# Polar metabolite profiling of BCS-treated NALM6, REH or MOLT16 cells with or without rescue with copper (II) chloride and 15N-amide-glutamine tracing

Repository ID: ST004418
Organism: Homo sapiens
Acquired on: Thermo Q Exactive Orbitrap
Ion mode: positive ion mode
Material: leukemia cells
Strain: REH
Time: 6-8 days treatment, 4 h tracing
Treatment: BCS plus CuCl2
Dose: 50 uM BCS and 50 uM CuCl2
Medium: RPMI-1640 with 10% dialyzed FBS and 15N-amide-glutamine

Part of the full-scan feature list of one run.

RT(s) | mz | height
30 | 137.082 | 9.2e4
54 | 237.196 | 4.5e5
66 | 98.071 | 8.8e4
93 | 182.191 | 4.4e5
99 | 577.517 | 4.6e5
99 | 930.605 | 3.9e5
99 | 909.543 | 2.1e5
99 | 866.582 | 9.8e4
100 | 788.540 | 8.1e5
100 | 887.560 | 6.1e5
100 | 816.571 | 4.6e5
100 | 876.554 | 4.3e5
100 | 625.516 | 3.8e5
100 | 887.402 | 3.6e5
100 | 603.535 | 2.9e5
100 | 82.954 | 2.7e5
100 | 885.543 | 2.5e5
100 | 87.510 | 2.2e5
100 | 930.423 | 2.0e5
100 | 100.509 | 1.6e5
100 | 943.414 | 1.6e5
100 | 864.568 | 1.6e5
100 | 810.523 | 1.6e5
100 | 834.524 | 1.4e5
100 | 928.589 | 1.4e5
100 | 859.526 | 1.1e5
100 | 862.551 | 1.1e5
100 | 87.839 | 1.0e5
102 | 762.524 | 8.5e5
102 | 880.584 | 7.6e5
102 | 869.367 | 7.3e5
102 | 680.475 | 7.1e5
102 | 812.540 | 6.2e5
102 | 86.951 | 4.8e5
102 | 629.546 | 4.1e5
102 | 901.341 | 3.2e5
102 | 932.619 | 2.9e5
102 | 85.398 | 2.6e5
102 | 605.550 | 2.0e5
102 | 339.288 | 1.8e5
102 | 631.562 | 1.4e5
103 | 749.523 | 8.3e5
103 | 674.281 | 7.3e5
103 | 663.452 | 6.3e5
103 | 882.596 | 5.5e5
103 | 774.537 | 5.3e5
103 | 81.394 | 4.6e5
103 | 84.284 | 4.2e5
103 | 779.572 | 3.6e5
103 | 691.308 | 3.1e5
103 | 701.574 | 2.9e5
103 | 823.600 | 2.6e5
103 | 644.558 | 2.4e5
103 | 885.613 | 2.1e5
103 | 871.563 | 1.7e5
103 | 852.552 | 1.7e5
103 | 863.557 | 1.7e5
103 | 844.599 | 1.6e5
103 | 860.533 | 1.3e5
103 | 83.393 | 1.1e5
105 | 886.399 | 6.7e5
105 | 918.369 | 5.5e5
105 | 676.297 | 4.2e5
105 | 538.521 | 4.0e5
105 | 777.555 | 3.8e5
105 | 638.569 | 3.3e5
105 | 88.289 | 3.2e5
105 | 662.570 | 3.0e5
105 | 888.641 | 2.7e5
105 | 92.957 | 2.5e5
105 | 692.291 | 2.5e5
105 | 786.521 | 1.7e5
105 | 684.197 | 1.7e5
105 | 88.513 | 1.7e5
105 | 738.540 | 1.6e5
105 | 732.337 | 1.4e5
106 | 740.520 | 8.0e5
106 | 732.584 | 6.7e5
106 | 654.330 | 4.8e5
106 | 85.398 | 4.1e5
106 | 702.536 | 3.9e5
106 | 824.612 | 3.5e5
106 | 89.953 | 3.3e5
106 | 90.177 | 3.1e5
106 | 740.555 | 2.8e5
106 | 764.516 | 2.7e5
106 | 742.571 | 2.6e5
106 | 658.289 | 2.5e5
106 | 351.242 | 2.3e5
106 | 646.574 | 2.2e5
106 | 660.554 | 2.0e5
106 | 89.618 | 1.9e5
106 | 520.510 | 1.8e5
106 | 88.400 | 1.8e5
106 | 92.733 | 1.7e5
106 | 88.065 | 1.5e5
106 | 888.403 | 1.5e5
107 | 745.555 | 8.0e5
107 | 82.955 | 7.4e5
107 | 798.594 | 6.1e5
107 | 90.066 | 6.0e5
107 | 86.951 | 5.9e5
107 | 842.655 | 4.7e5
107 | 742.534 | 4.5e5
107 | 804.548 | 4.4e5
107 | 87.175 | 3.5e5
107 | 690.537 | 3.3e5
107 | 449.148 | 3.2e5
107 | 878.565 | 3.0e5
107 | 672.270 | 2.6e5
107 | 90.514 | 2.3e5
107 | 878.693 | 2.2e5
107 | 722.507 | 2.1e5
107 | 90.290 | 2.0e5
107 | 299.257 | 2.0e5
107 | 778.532 | 1.9e5
107 | 653.548 | 1.6e5
109 | 778.568 | 7.7e5
109 | 864.641 | 7.1e5
109 | 780.583 | 6.4e5
109 | 89.842 | 6.4e5
109 | 863.626 | 5.9e5
109 | 87.511 | 5.7e5
109 | 466.174 | 4.6e5
109 | 884.611 | 3.9e5
109 | 716.519 | 3.4e5
109 | 83.067 | 3.4e5
109 | 728.519 | 3.2e5
109 | 802.663 | 3.2e5
109 | 87.063 | 2.9e5
109 | 184.070 | 2.8e5
109 | 87.398 | 2.7e5
109 | 81.505 | 2.7e5
109 | 526.362 | 2.6e5
109 | 802.624 | 2.5e5
109 | 820.580 | 2.4e5
109 | 84.619 | 2.4e5
109 | 354.335 | 2.3e5
109 | 886.625 | 2.3e5
109 | 84.732 | 2.3e5
109 | 79.841 | 2.3e5
109 | 84.396 | 2.2e5
109 | 87.735 | 1.8e5
109 | 85.394 | 1.8e5
109 | 783.599 | 1.7e5
109 | 89.841 | 1.7e5
109 | 678.501 | 1.7e5
109 | 892.674 | 1.6e5
109 | 688.582 | 1.4e5
109 | 806.598 | 1.4e5
110 | 720.550 | 9.1e5
110 | 855.566 | 7.1e5
110 | 184.074 | 7.0e5
110 | 352.159 | 6.7e5
110 | 81.394 | 6.5e5
110 | 776.551 | 6.3e5
110 | 704.519 | 5.3e5
110 | 810.673 | 5.1e5
110 | 84.285 | 5.1e5
110 | 822.596 | 4.9e5
110 | 754.532 | 4.2e5
110 | 81.618 | 4.1e5
110 | 336.325 | 3.9e5
110 | 312.325 | 3.8e5
110 | 87.623 | 3.7e5
110 | 664.526 | 3.4e5
110 | 800.647 | 3.4e5
110 | 401.340 | 3.2e5
110 | 88.289 | 3.1e5
110 | 78.174 | 2.7e5
110 | 576.409 | 2.7e5
110 | 453.368 | 2.6e5
110 | 708.484 | 2.3e5
110 | 539.524 | 2.2e5
110 | 612.552 | 2.1e5
110 | 890.657 | 1.9e5
110 | 87.287 | 1.9e5
110 | 81.729 | 1.8e5
110 | 650.509 | 1.6e5
110 | 636.494 | 1.5e5
110 | 665.463 | 1.5e5
110 | 728.554 | 1.4e5
110 | 82.951 | 1.3e5
112 | 716.555 | 6.1e5
112 | 256.850 | 5.6e5
112 | 84.507 | 4.8e5
112 | 706.569 | 3.9e5
112 | 799.599 | 3.2e5
112 | 378.967 | 3.0e5
112 | 342.189 | 2.8e5
112 | 760.650 | 2.8e5
112 | 866.034 | 2.8e5
112 | 385.774 | 2.6e5
112 | 752.511 | 2.4e5
112 | 80.065 | 2.2e5
112 | 502.041 | 2.2e5
112 | 297.241 | 2.1e5
112 | 532.385 | 2.0e5
112 | 352.304 | 1.7e5
112 | 690.502 | 1.7e5
